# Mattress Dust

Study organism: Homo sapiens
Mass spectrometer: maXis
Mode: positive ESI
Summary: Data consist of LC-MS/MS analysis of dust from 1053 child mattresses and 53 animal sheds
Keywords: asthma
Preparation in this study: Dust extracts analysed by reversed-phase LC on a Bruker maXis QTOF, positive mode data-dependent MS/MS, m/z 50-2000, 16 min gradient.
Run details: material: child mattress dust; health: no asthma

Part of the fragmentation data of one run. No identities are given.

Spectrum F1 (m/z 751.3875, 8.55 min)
133.0858 2
177.1109 1
631.4321 2
649.4469 2
650.4557 3
651.4526 2
751.3867 100

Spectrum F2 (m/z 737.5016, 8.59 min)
649.4449 3
737.5016 100

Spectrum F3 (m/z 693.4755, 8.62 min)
693.4750 100

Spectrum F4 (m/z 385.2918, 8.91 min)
142.9388 9
383.1827 14
385.2910 100

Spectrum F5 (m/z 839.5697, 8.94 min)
545.2736 6
839.5687 100

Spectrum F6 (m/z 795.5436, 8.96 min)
595.4271 2
795.5438 100

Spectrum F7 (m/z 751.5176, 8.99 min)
749.4948 2
751.5180 100

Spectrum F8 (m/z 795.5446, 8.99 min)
675.3806 4
795.5452 100

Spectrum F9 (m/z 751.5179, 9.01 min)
751.5178 100

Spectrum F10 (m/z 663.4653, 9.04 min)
663.4657 100

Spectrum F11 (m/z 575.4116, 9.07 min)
193.0456 5
575.4134 100

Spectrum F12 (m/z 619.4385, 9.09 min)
619.4380 100

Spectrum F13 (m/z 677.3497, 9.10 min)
133.0862 3
144.0745 3
557.4066 4
677.3500 100

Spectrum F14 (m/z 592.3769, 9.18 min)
592.3767 100

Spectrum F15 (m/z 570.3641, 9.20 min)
133.0860 5
177.1115 3
188.1011 3
311.2943 10
570.3661 100

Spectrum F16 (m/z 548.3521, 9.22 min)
133.0867 5
144.0787 3
369.2956 3
451.3026 7
452.3078 5
548.3513 100

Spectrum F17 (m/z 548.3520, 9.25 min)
166.0887 5
451.3014 17
452.3027 6
548.3504 100

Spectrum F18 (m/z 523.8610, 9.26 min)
133.0865 93
144.0753 88
162.9867 71
166.0880 100
177.1113 85
188.1043 49
333.1887 55
359.2084 68
377.2125 57

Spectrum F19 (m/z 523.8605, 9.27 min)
133.0866 64
144.0745 79
160.9762 58
162.9885 62
177.1110 92
287.1402 54
289.1614 100
359.2080 86

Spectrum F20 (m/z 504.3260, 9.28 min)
133.0854 4
144.0759 6
166.0930 6
177.1115 7
221.1444 2
333.1845 4
421.1936 5
439.1956 3
501.3189 4
501.8130 3
504.3268 100

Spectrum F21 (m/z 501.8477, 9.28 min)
133.0849 100
144.0767 34
177.1123 58
271.1938 22
333.1837 26
375.2019 23
377.2104 35
419.2301 22
421.1922 65
439.1995 56
481.2634 48

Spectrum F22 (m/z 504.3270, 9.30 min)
133.0867 5
144.0773 3
166.0865 3
177.1097 4
325.2751 3
333.1866 4
341.2354 3
359.2506 3
377.2132 3
421.1934 3
422.1949 3
439.2025 4
504.3275 100

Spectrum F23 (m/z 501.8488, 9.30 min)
133.0845 100
144.0757 45
177.1136 67
289.1630 48
333.1833 51
334.1901 35
377.2148 44
421.1940 64
422.1935 41

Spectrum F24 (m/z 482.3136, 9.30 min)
133.0842 7
144.0786 5
162.9868 5
289.1625 4
333.1864 4
359.2026 4
377.2135 4
482.3137 100

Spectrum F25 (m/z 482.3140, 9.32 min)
133.0854 3
144.0758 3
162.9906 3
177.1126 5
182.9973 2
289.1610 2
333.1854 3
359.2044 2
377.2115 6
479.3083 3
479.8055 3
482.3138 100

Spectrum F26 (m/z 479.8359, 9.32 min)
133.0833 61
160.9726 48
162.9912 94
177.1118 100
333.1877 77
375.2010 48
377.2129 72

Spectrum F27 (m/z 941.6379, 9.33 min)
427.2124 4
941.6387 100

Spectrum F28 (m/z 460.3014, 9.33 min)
177.1102 5
315.2200 5
333.1865 3
359.2510 5
421.1926 3
437.2367 3
460.2994 100

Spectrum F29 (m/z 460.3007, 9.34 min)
133.0858 3
144.0797 5
177.1128 4
333.1901 3
359.2453 3
377.2182 4
437.2342 3
460.3006 100

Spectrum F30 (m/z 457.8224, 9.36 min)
133.0860 34
144.0763 21
166.0929 16
177.1135 26
333.1858 37
352.3586 100
353.3596 29
377.2118 17
